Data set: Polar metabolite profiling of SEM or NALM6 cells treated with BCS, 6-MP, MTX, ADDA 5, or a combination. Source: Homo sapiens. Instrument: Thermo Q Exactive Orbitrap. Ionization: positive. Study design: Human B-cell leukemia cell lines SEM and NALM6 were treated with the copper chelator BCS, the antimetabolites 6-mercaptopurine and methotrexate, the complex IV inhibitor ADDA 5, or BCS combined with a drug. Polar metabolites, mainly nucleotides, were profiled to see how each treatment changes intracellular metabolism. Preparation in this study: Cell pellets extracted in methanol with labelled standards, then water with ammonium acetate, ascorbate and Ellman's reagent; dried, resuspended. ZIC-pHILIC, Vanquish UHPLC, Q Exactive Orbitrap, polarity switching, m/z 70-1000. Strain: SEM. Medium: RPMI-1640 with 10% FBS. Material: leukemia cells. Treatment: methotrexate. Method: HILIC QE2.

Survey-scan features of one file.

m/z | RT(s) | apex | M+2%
85.076 | 5 | 3.0e7 | -
98.071 | 7 | 4.2e7 | -
82.052 | 7 | 1.8e6 | -
98.071 | 8 | 4.1e7 | -
139.074 | 8 | 2.1e6 | -
122.071 | 24 | 3.2e6 | -
130.159 | 24 | 2.8e6 | -
112.087 | 24 | 1.9e6 | -
85.076 | 25 | 1.2e7 | -
101.071 | 25 | 6.0e6 | -
124.087 | 30 | 2.5e8 | -
85.040 | 30 | 3.3e6 | -
163.098 | 30 | 3.2e6 | -
123.079 | 30 | 3.2e6 | -
100.063 | 30 | 3.2e6 | -
137.082 | 30 | 3.1e6 | -
139.074 | 30 | 2.6e6 | -
196.119 | 30 | 1.7e6 | -
98.071 | 31 | 4.9e7 | -
101.071 | 33 | 5.1e6 | -
81.045 | 33 | 4.9e6 | -
99.055 | 33 | 2.7e6 | -
130.159 | 33 | 2.2e6 | -
111.066 | 33 | 1.8e6 | -
126.102 | 34 | 2.5e6 | -
137.082 | 37 | 3.9e6 | -
125.082 | 37 | 3.3e6 | -
178.109 | 37 | 2.2e6 | -
111.092 | 39 | 2.0e6 | -
128.118 | 40 | 2.4e6 | -
124.082 | 40 | 2.0e6 | -
98.071 | 42 | 5.1e7 | -
101.071 | 42 | 1.3e7 | -
140.082 | 42 | 8.1e6 | -
83.060 | 42 | 6.9e6 | -
179.093 | 42 | 6.1e6 | -
122.071 | 42 | 6.0e6 | -
81.045 | 42 | 5.8e6 | -
167.093 | 42 | 5.0e6 | -
142.097 | 42 | 4.2e6 | -
123.079 | 42 | 3.9e6 | -
126.102 | 42 | 3.8e6 | -
99.055 | 42 | 3.2e6 | -
110.071 | 42 | 3.0e6 | 4
112.087 | 42 | 2.9e6 | -
103.086 | 42 | 2.8e6 | -
125.084 | 42 | 2.5e6 | -
111.066 | 42 | 2.4e6 | -
97.076 | 42 | 2.3e6 | -
101.034 | 42 | 1.9e6 | -
101.071 | 46 | 2.3e6 | -
85.076 | 49 | 1.3e7 | -
122.071 | 52 | 6.2e6 | -
137.082 | 52 | 3.6e6 | -
81.045 | 54 | 5.4e6 | -
149.082 | 54 | 5.3e6 | -
126.102 | 54 | 4.8e6 | -
87.092 | 54 | 2.7e6 | -
153.113 | 54 | 2.6e6 | -
118.086 | 54 | 2.5e6 | -
111.066 | 54 | 2.4e6 | -
83.060 | 55 | 7.4e6 | -
85.040 | 55 | 2.5e6 | -
100.063 | 55 | 2.4e6 | -
139.074 | 55 | 1.9e6 | -
107.060 | 55 | 1.7e6 | -
98.071 | 57 | 4.9e7 | -
81.045 | 57 | 3.6e6 | -
101.071 | 58 | 1.3e7 | -
137.082 | 58 | 4.1e6 | -
142.097 | 58 | 4.1e6 | -
126.102 | 58 | 4.1e6 | -
110.071 | 58 | 3.2e6 | -
97.076 | 58 | 2.1e6 | -
101.034 | 58 | 1.8e6 | -
125.091 | 60 | 2.3e6 | -
85.076 | 70 | 2.5e7 | -
137.082 | 75 | 3.9e6 | -
83.060 | 76 | 6.2e6 | -
122.071 | 76 | 5.5e6 | -
81.045 | 76 | 4.8e6 | -
142.097 | 76 | 3.9e6 | -
112.087 | 76 | 3.6e6 | -
110.071 | 76 | 3.5e6 | 3
111.092 | 76 | 2.5e6 | 9
128.118 | 76 | 2.1e6 | -
124.082 | 79 | 1.7e6 | -
85.076 | 82 | 3.4e7 | -
101.071 | 82 | 6.3e6 | -
103.086 | 84 | 3.6e6 | -
142.097 | 84 | 2.8e6 | -
98.071 | 87 | 5.1e7 | -
118.086 | 87 | 3.0e6 | -
85.076 | 89 | 3.2e7 | -
101.071 | 89 | 1.2e7 | -
83.060 | 89 | 6.9e6 | -
111.066 | 89 | 2.6e6 | -
97.076 | 89 | 2.4e6 | -
103.086 | 89 | 2.4e6 | -
166.109 | 89 | 2.1e6 | -
101.034 | 89 | 1.8e6 | -
101.071 | 96 | 1.4e7 | -
85.040 | 98 | 2.6e6 | -
124.083 | 98 | 1.9e6 | -
124.091 | 98 | 1.8e6 | -
85.076 | 107 | 2.8e7 | -
103.086 | 107 | 2.7e6 | -
124.082 | 107 | 1.7e6 | -
101.071 | 108 | 1.3e7 | -
140.082 | 108 | 8.2e6 | -
83.060 | 108 | 7.8e6 | -
122.071 | 108 | 6.0e6 | -
81.045 | 108 | 5.4e6 | -
126.102 | 108 | 4.5e6 | -
142.097 | 108 | 3.8e6 | -
112.087 | 108 | 3.8e6 | -
123.079 | 108 | 3.4e6 | -
99.055 | 108 | 3.2e6 | -
110.071 | 108 | 3.1e6 | -
904.589 | 108 | 2.8e6 | 23
790.558 | 108 | 2.5e6 | 31
87.092 | 108 | 2.4e6 | -
153.077 | 108 | 2.4e6 | -
111.092 | 108 | 2.3e6 | -
97.076 | 108 | 2.3e6 | -
111.066 | 108 | 2.2e6 | -
101.034 | 108 | 1.8e6 | -
128.118 | 108 | 1.8e6 | -
98.071 | 110 | 4.9e7 | -
760.582 | 110 | 4.3e7 | 13
85.076 | 110 | 3.2e7 | -
786.598 | 110 | 2.4e7 | -
810.597 | 110 | 2.1e7 | 23
808.582 | 110 | 2.0e7 | -
782.566 | 110 | 1.6e7 | -
732.552 | 110 | 1.6e7 | -
788.612 | 110 | 1.3e7 | 12
758.566 | 110 | 1.2e7 | -
784.581 | 110 | 6.9e6 | -
734.566 | 110 | 5.3e6 | -
832.582 | 110 | 5.2e6 | -
796.618 | 110 | 5.2e6 | 18
768.550 | 110 | 4.8e6 | 19
768.587 | 110 | 4.8e6 | 21
834.598 | 110 | 4.6e6 | -
794.603 | 110 | 4.6e6 | -
806.567 | 110 | 4.4e6 | -
746.604 | 110 | 3.9e6 | 16
836.612 | 110 | 3.8e6 | -
746.567 | 110 | 3.2e6 | 20
830.567 | 110 | 3.1e6 | -
399.249 | 110 | 2.9e6 | -
856.581 | 110 | 2.6e6 | -
184.073 | 110 | 2.6e6 | -
706.536 | 110 | 2.6e6 | 13
752.555 | 110 | 2.5e6 | 16
718.572 | 110 | 2.5e6 | -
780.550 | 110 | 2.4e6 | -
858.596 | 110 | 2.2e6 | -
766.535 | 110 | 2.0e6 | -
766.571 | 110 | 2.0e6 | -
854.566 | 110 | 2.0e6 | -
730.536 | 110 | 1.8e6 | -
724.525 | 110 | 1.7e6 | -
774.597 | 110 | 1.7e6 | -
139.074 | 112 | 2.0e6 | -
124.087 | 115 | 2.4e8 | -
85.076 | 115 | 2.5e7 | -
376.258 | 115 | 1.1e7 | -
101.071 | 115 | 8.3e6 | -
83.060 | 115 | 4.7e6 | -
434.311 | 115 | 2.6e6 | -
393.285 | 117 | 9.6e6 | 3
311.185 | 117 | 4.1e6 | -
149.060 | 117 | 3.9e6 | -
442.036 | 117 | 3.1e6 | -
137.082 | 120 | 4.1e6 | -
103.086 | 120 | 2.6e6 | -
124.087 | 123 | 2.2e8 | -
335.105 | 126 | 4.8e6 | -
160.043 | 129 | 5.2e6 | 4
137.082 | 129 | 4.6e6 | -
142.097 | 129 | 4.5e6 | -
176.070 | 129 | 3.9e6 | -
101.034 | 129 | 1.8e6 | -
115.050 | 129 | 1.8e6 | -
139.098 | 129 | 1.8e6 | -
112.050 | 129 | 1.7e6 | -
98.071 | 130 | 4.8e7 | -
85.076 | 130 | 3.3e7 | -
101.071 | 130 | 1.4e7 | -
83.060 | 130 | 7.0e6 | -
149.082 | 130 | 5.7e6 | -
99.055 | 130 | 3.2e6 | -
97.076 | 130 | 2.5e6 | -
87.092 | 130 | 2.4e6 | -
198.185 | 130 | 1.9e6 | -
180.174 | 130 | 1.8e6 | -
226.180 | 132 | 2.0e7 | -
459.067 | 132 | 3.8e6 | -
103.086 | 132 | 2.4e6 | -
228.195 | 132 | 1.9e6 | -
244.190 | 133 | 7.0e6 | -
348.064 | 135 | 7.2e6 | 4
212.164 | 138 | 2.7e6 | -
103.086 | 139 | 3.0e6 | -
85.076 | 141 | 3.6e7 | -
112.087 | 141 | 3.6e6 | -
110.071 | 141 | 3.2e6 | -
283.175 | 141 | 2.9e6 | -
222.031 | 141 | 2.0e6 | -
124.087 | 142 | 2.3e8 | -
98.071 | 142 | 5.4e7 | -
238.082 | 142 | 1.2e7 | -
140.082 | 142 | 8.6e6 | -
122.071 | 142 | 7.9e6 | -
192.159 | 142 | 7.1e6 | -
81.045 | 142 | 5.9e6 | -
239.148 | 142 | 4.6e6 | -
151.098 | 142 | 3.4e6 | -
325.102 | 142 | 3.3e6 | -
460.081 | 142 | 2.5e6 | -
128.118 | 142 | 2.2e6 | -
165.113 | 142 | 2.0e6 | -
432.085 | 142 | 1.8e6 | -
336.064 | 143 | 4.1e6 | -
154.097 | 146 | 1.9e6 | -
239.066 | 149 | 2.2e8 | 1
760.582 | 149 | 2.8e7 | 14
195.076 | 149 | 2.0e7 | -
121.076 | 149 | 1.5e7 | -
786.598 | 149 | 1.4e7 | -
810.599 | 149 | 1.0e7 | -
137.071 | 149 | 8.8e6 | -
788.613 | 149 | 8.6e6 | 11
195.123 | 149 | 6.3e6 | -
133.076 | 149 | 5.7e6 | -
703.573 | 149 | 5.6e6 | -
366.075 | 149 | 5.3e6 | -
136.063 | 149 | 5.0e6 | -
355.113 | 149 | 4.9e6 | -
118.086 | 149 | 4.1e6 | -
177.066 | 149 | 4.1e6 | -
212.095 | 149 | 3.9e6 | -
734.567 | 149 | 3.0e6 | -
812.611 | 149 | 2.9e6 | -
190.097 | 149 | 2.6e6 | -
746.604 | 149 | 2.5e6 | 23
120.068 | 149 | 2.5e6 | -
794.603 | 149 | 2.2e6 | -
413.125 | 149 | 2.1e6 | -
470.068 | 149 | 1.9e6 | -
184.073 | 149 | 1.8e6 | -
341.141 | 149 | 1.8e6 | -
836.613 | 149 | 1.7e6 | -
167.081 | 151 | 2.3e8 | -
149.071 | 151 | 3.6e7 | -
294.054 | 151 | 2.5e6 | -
323.087 | 151 | 2.2e6 | -
114.091 | 151 | 2.1e6 | -
168.078 | 151 | 1.7e6 | -
101.071 | 152 | 1.5e7 | -
122.071 | 152 | 6.1e6 | -
83.060 | 152 | 5.9e6 | -
128.118 | 152 | 2.7e6 | -
97.076 | 152 | 2.5e6 | -
124.087 | 154 | 2.4e8 | -
103.086 | 157 | 2.2e6 | -
122.071 | 158 | 5.5e6 | -
140.082 | 160 | 3.9e6 | -
139.074 | 161 | 1.8e6 | -
95.060 | 164 | 2.5e6 | -
85.076 | 169 | 8.0e6 | -
98.071 | 172 | 4.8e7 | -
101.071 | 172 | 9.8e6 | -
124.083 | 172 | 2.1e6 | -
155.081 | 176 | 9.9e6 | -
83.060 | 176 | 5.4e6 | -
79.021 | 179 | 2.6e7 | -
183.076 | 179 | 3.0e6 | -
85.040 | 181 | 2.5e6 | -
124.082 | 181 | 1.8e6 | -
83.060 | 182 | 7.1e6 | -
149.082 | 182 | 5.4e6 | -
142.097 | 182 | 4.6e6 | -
153.077 | 182 | 2.9e6 | -
111.066 | 182 | 2.8e6 | -
100.063 | 182 | 2.4e6 | -
113.071 | 182 | 1.8e6 | -
112.051 | 182 | 1.8e6 | -
107.060 | 182 | 1.8e6 | -
79.021 | 184 | 1.6e7 | -
124.083 | 184 | 1.8e6 | -
155.081 | 185 | 7.4e6 | -
167.081 | 185 | 6.2e6 | -
87.092 | 187 | 3.5e6 | -
290.086 | 187 | 3.4e6 | -
128.118 | 187 | 3.0e6 | -
118.086 | 187 | 2.3e6 | -
123.055 | 187 | 2.1e6 | -
98.071 | 188 | 5.0e7 | -
101.071 | 188 | 1.4e7 | -
313.102 | 188 | 5.3e6 | -
81.045 | 188 | 4.8e6 | -
166.097 | 188 | 3.8e6 | -
103.087 | 188 | 3.6e6 | -
110.071 | 188 | 3.4e6 | -
111.092 | 188 | 2.5e6 | -
97.076 | 188 | 2.4e6 | -
85.076 | 189 | 3.4e7 | -
192.087 | 191 | 4.2e6 | 4
140.082 | 192 | 8.7e6 | -
122.071 | 192 | 7.0e6 | -
167.093 | 192 | 4.9e6 | -
137.082 | 192 | 4.9e6 | -
81.045 | 192 | 4.5e6 | -
112.087 | 192 | 4.5e6 | -
139.098 | 192 | 2.1e6 | -
138.103 | 192 | 1.8e6 | -
138.066 | 192 | 1.7e6 | -
136.087 | 194 | 2.1e6 | -
125.090 | 200 | 1.4e7 | -
167.081 | 201 | 4.6e6 | -
85.076 | 206 | 3.4e7 | -
103.087 | 206 | 2.6e6 | -
124.087 | 207 | 2.3e8 | -
98.071 | 207 | 5.3e7 | -
83.060 | 207 | 6.0e6 | -
81.045 | 207 | 5.5e6 | -
99.055 | 207 | 2.8e6 | -
185.092 | 209 | 4.6e7 | 1
167.081 | 209 | 9.5e6 | -
290.086 | 209 | 6.0e6 | -
149.071 | 209 | 4.2e6 | -
760.583 | 209 | 2.9e6 | 15
301.102 | 209 | 2.2e6 | -
170.081 | 209 | 1.7e6 | -
786.599 | 209 | 1.7e6 | -
98.071 | 214 | 4.8e7 | -
85.076 | 214 | 3.7e7 | -
450.933 | 214 | 4.5e6 | 13
113.071 | 219 | 7.7e7 | -
95.060 | 219 | 8.3e6 | -
151.098 | 222 | 4.6e6 | -
85.076 | 223 | 4.2e7 | -
140.082 | 223 | 8.6e6 | -
122.071 | 223 | 7.3e6 | -
126.102 | 223 | 4.8e6 | -
142.097 | 223 | 4.5e6 | -
112.087 | 223 | 3.9e6 | -
153.113 | 223 | 2.9e6 | -
101.034 | 223 | 2.5e6 | -
165.113 | 223 | 2.2e6 | -
125.082 | 225 | 3.5e6 | -
111.092 | 225 | 2.7e6 | -
178.109 | 225 | 2.3e6 | -
192.124 | 225 | 2.2e6 | -
179.093 | 226 | 5.0e6 | -
445.977 | 229 | 6.7e7 | 12
343.113 | 229 | 7.0e6 | 2
477.949 | 229 | 5.1e6 | 20
410.940 | 229 | 2.3e6 | 14
100.063 | 229 | 2.2e6 | -
125.071 | 229 | 2.2e6 | -
111.066 | 229 | 2.2e6 | -
112.051 | 229 | 1.7e6 | -
85.076 | 230 | 3.3e7 | -
140.082 | 230 | 7.4e6 | -
83.060 | 230 | 6.3e6 | -
81.045 | 230 | 5.6e6 | -
110.071 | 230 | 3.7e6 | -
213.087 | 230 | 2.3e6 | -
115.050 | 230 | 1.7e6 | -
98.071 | 233 | 5.4e7 | -
163.098 | 233 | 3.2e6 | -
166.109 | 235 | 2.1e6 | -
124.087 | 236 | 2.5e8 | -
98.071 | 236 | 3.9e7 | -
215.102 | 238 | 6.8e6 | -
126.102 | 238 | 4.2e6 | -
172.060 | 239 | 2.4e6 | -
124.082 | 241 | 1.7e6 | -
180.087 | 244 | 6.5e6 | -
73.076 | 247 | 1.9e6 | -
136.062 | 248 | 3.1e6 | -
79.021 | 248 | 2.7e6 | -
122.071 | 249 | 6.7e6 | -
137.082 | 249 | 3.7e6 | -
83.060 | 252 | 4.9e6 | -
301.102 | 252 | 3.9e6 | -
257.076 | 254 | 3.9e7 | 2
136.062 | 254 | 1.2e7 | -
410.940 | 254 | 2.0e6 | -
98.071 | 260 | 4.2e7 | -
85.076 | 260 | 2.3e7 | -
143.081 | 262 | 7.6e6 | -
85.076 | 271 | 2.9e7 | -
117.085 | 271 | 4.6e6 | -
112.087 | 274 | 4.9e6 | -
73.076 | 274 | 2.1e6 | -
